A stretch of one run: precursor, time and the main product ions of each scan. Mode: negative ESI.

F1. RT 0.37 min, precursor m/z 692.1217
MAJOR, over 30%: 692.118
MINOR, up to 5%: 689.939 / 485.207 / 277.140

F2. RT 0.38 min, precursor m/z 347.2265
MAJOR, over 30%: 265.144 / 96.960
MODERATE, 5 to 30%: 347.221 / 335.217 / 335.202 / 266.145 / 264.318 / 181.997 / 79.957
MINOR, up to 5%: 146.952 / 145.887

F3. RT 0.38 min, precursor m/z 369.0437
MAJOR, over 30%: 289.086 / 265.146
MODERATE, 5 to 30%: 369.042 / 349.233 / 347.219 / 309.154 / 293.173 / 288.176 / 271.070 / 270.072 / 241.061 / 172.998 / 168.976 / 109.027 / 98.953 / 96.964 / 93.035 / 79.949

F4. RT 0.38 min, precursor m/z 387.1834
MAJOR, over 30%: 387.183
MODERATE, 5 to 30%: 301.069 / 265.148 / 219.181 / 167.002 / 98.947 / 96.959 / 79.959 / 59.014
MINOR, up to 5%: 369.032 / 349.230 / 289.076 / 271.077 / 217.008 / 187.005 / 146.965 / 122.977 / 82.953

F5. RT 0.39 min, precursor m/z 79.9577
MAJOR, over 30%: 79.967 / 79.958

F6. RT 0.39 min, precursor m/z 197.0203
MAJOR, over 30%: 180.021 / 178.984 / 150.027 / 137.023 / 123.030 / 122.024 / 109.035 / 45.995
MODERATE, 5 to 30%: 167.017 / 167.006 / 151.032 / 123.023 / 79.962 / 61.986 / 59.011

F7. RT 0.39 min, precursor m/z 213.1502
MAJOR, over 30%: 169.157 / 151.028 / 137.021 / 113.098 / 93.032 / 59.015

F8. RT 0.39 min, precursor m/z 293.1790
MAJOR, over 30%: 293.176 / 96.960

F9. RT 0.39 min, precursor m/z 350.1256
MAJOR, over 30%: 337.199 / 265.146
MODERATE, 5 to 30%: 337.057 / 96.959
MINOR, up to 5%: 337.031 / 321.207 / 266.151 / 79.959 / 61.987

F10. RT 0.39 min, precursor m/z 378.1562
MAJOR, over 30%: 293.178 / 79.958
MODERATE, 5 to 30%: 277.009 / 265.148 / 96.963 / 93.034 / 61.991
MINOR, up to 5%: 353.032 / 337.196 / 294.175 / 294.100 / 292.255 / 277.018 / 152.991 / 61.985

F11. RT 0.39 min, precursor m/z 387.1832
MAJOR, over 30%: 387.178
MODERATE, 5 to 30%: 293.181 / 219.173 / 98.947 / 96.959
MINOR, up to 5%: 302.079 / 301.084 / 301.069 / 287.054 / 265.141 / 166.986 / 141.012 / 122.976 / 79.960 / 59.020

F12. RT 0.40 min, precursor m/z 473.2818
MAJOR, over 30%: 473.278
MODERATE, 5 to 30%: 465.300

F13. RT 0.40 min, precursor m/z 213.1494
MAJOR, over 30%: 93.035

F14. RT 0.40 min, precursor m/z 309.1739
MAJOR, over 30%: 309.174 / 96.960
MODERATE, 5 to 30%: 265.151
MINOR, up to 5%: 79.959

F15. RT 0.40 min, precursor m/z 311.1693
MAJOR, over 30%: 309.174 / 96.961
MODERATE, 5 to 30%: 265.141 / 184.021 / 183.008 / 98.958
MINOR, up to 5%: 198.036 / 197.025 / 170.005 / 119.047 / 98.947 / 79.955 / 59.012

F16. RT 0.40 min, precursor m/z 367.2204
MAJOR, over 30%: 353.198
MODERATE, 5 to 30%: 367.223 / 353.048 / 96.960
MINOR, up to 5%: 354.195 / 311.163 / 309.169 / 79.958

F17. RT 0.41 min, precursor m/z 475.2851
MAJOR, over 30%: 475.285 / 431.204
MODERATE, 5 to 30%: 425.261
MINOR, up to 5%: 473.737 / 432.220 / 381.226 / 354.057 / 345.101 / 309.181 / 265.158 / 265.144 / 188.017 / 187.997 / 187.012 / 156.994 / 126.901 / 98.950 / 96.960

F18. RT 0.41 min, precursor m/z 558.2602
MAJOR, over 30%: 475.289 / 475.243 / 473.272
MODERATE, 5 to 30%: 558.262 / 476.288 / 474.284 / 474.266 / 431.207 / 425.258
MINOR, up to 5%: 477.233 / 476.233 / 340.204 / 309.161 / 265.141 / 219.179 / 187.005 / 79.957 / 61.987

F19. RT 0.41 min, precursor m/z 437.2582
MAJOR, over 30%: 425.255
MODERATE, 5 to 30%: 426.250 / 353.212 / 353.193 / 340.211 / 339.191 / 325.183 / 283.265 / 96.961 / 80.968
MINOR, up to 5%: 426.273 / 423.926 / 353.048 / 341.210 / 265.146 / 152.984

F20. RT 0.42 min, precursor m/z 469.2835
MAJOR, over 30%: 469.282
MINOR, up to 5%: 437.260 / 437.239 / 429.089 / 425.261 / 353.201 / 339.206 / 339.191 / 326.177 / 325.193 / 325.178 / 283.272 / 283.260 / 265.148 / 261.134 / 152.979 / 96.961 / 80.961

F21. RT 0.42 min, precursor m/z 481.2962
MAJOR, over 30%: 469.279
MODERATE, 5 to 30%: 470.278 / 469.322 / 397.218 / 396.151 / 339.199 / 311.171 / 96.961
MINOR, up to 5%: 451.059 / 421.226 / 399.211 / 397.240 / 341.179 / 339.209 / 325.170 / 180.887 / 98.957 / 61.985

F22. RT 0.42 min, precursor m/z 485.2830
MAJOR, over 30%: 485.278
MODERATE, 5 to 30%: 481.287
MINOR, up to 5%: 483.753 / 469.306 / 469.279 / 397.229 / 376.898 / 353.206 / 339.199 / 277.149 / 207.067 / 134.034 / 122.977

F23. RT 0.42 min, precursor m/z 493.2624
MAJOR, over 30%: 493.263 / 283.111
MODERATE, 5 to 30%: 489.261 / 485.269 / 96.964
MINOR, up to 5%: 490.156 / 489.298 / 339.209 / 339.196 / 325.191 / 325.176 / 146.964 / 116.924 / 98.951 / 61.986 / 59.010

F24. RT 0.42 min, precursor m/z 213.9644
MAJOR, over 30%: 134.005 / 57.976
MODERATE, 5 to 30%: 150.003
MINOR, up to 5%: 132.054

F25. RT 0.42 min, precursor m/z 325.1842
MAJOR, over 30%: 325.181
MODERATE, 5 to 30%: 183.012
MINOR, up to 5%: 197.025 / 184.019 / 170.005

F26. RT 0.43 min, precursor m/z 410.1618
MAJOR, over 30%: 397.223 / 339.201 / 325.183
MODERATE, 5 to 30%: 326.190
MINOR, up to 5%: 96.959 / 79.957 / 61.989

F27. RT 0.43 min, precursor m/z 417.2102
MAJOR, over 30%: 417.212 / 325.183
MODERATE, 5 to 30%: 397.215 / 289.055
MINOR, up to 5%: 410.210 / 410.165 / 354.041 / 353.035 / 339.191 / 328.175 / 326.175 / 325.150 / 290.071 / 290.054 / 265.242 / 265.135 / 96.957 / 59.011

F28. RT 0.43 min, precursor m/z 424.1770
MAJOR, over 30%: 339.201
MODERATE, 5 to 30%: 417.215 / 340.201
MINOR, up to 5%: 424.172 / 418.209 / 361.149 / 326.185 / 325.183 / 325.168 / 183.016 / 61.986

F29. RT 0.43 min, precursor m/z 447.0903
MAJOR, over 30%: 447.093 / 339.201
MODERATE, 5 to 30%: 425.102 / 417.201 / 353.048 / 156.995 / 98.951
MINOR, up to 5%: 425.275 / 425.261 / 424.288 / 365.227 / 354.047 / 344.076 / 340.191 / 326.172 / 96.961 / 93.031

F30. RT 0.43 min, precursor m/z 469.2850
MAJOR, over 30%: 469.282
MODERATE, 5 to 30%: 447.090 / 96.957
MINOR, up to 5%: 448.100 / 447.247 / 447.223 / 429.068 / 387.172 / 353.048 / 339.194 / 327.175 / 326.182 / 325.183 / 325.168 / 311.171 / 265.135 / 156.990 / 98.942

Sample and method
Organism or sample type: Homo sapiens
Acquired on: ABI Sciex 6600 TripleTOF
Preparation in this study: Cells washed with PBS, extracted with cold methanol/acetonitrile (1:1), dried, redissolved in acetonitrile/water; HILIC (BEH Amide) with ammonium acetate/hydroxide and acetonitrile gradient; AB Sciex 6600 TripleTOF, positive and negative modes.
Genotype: wild type
Material: Cultured cells
Strain: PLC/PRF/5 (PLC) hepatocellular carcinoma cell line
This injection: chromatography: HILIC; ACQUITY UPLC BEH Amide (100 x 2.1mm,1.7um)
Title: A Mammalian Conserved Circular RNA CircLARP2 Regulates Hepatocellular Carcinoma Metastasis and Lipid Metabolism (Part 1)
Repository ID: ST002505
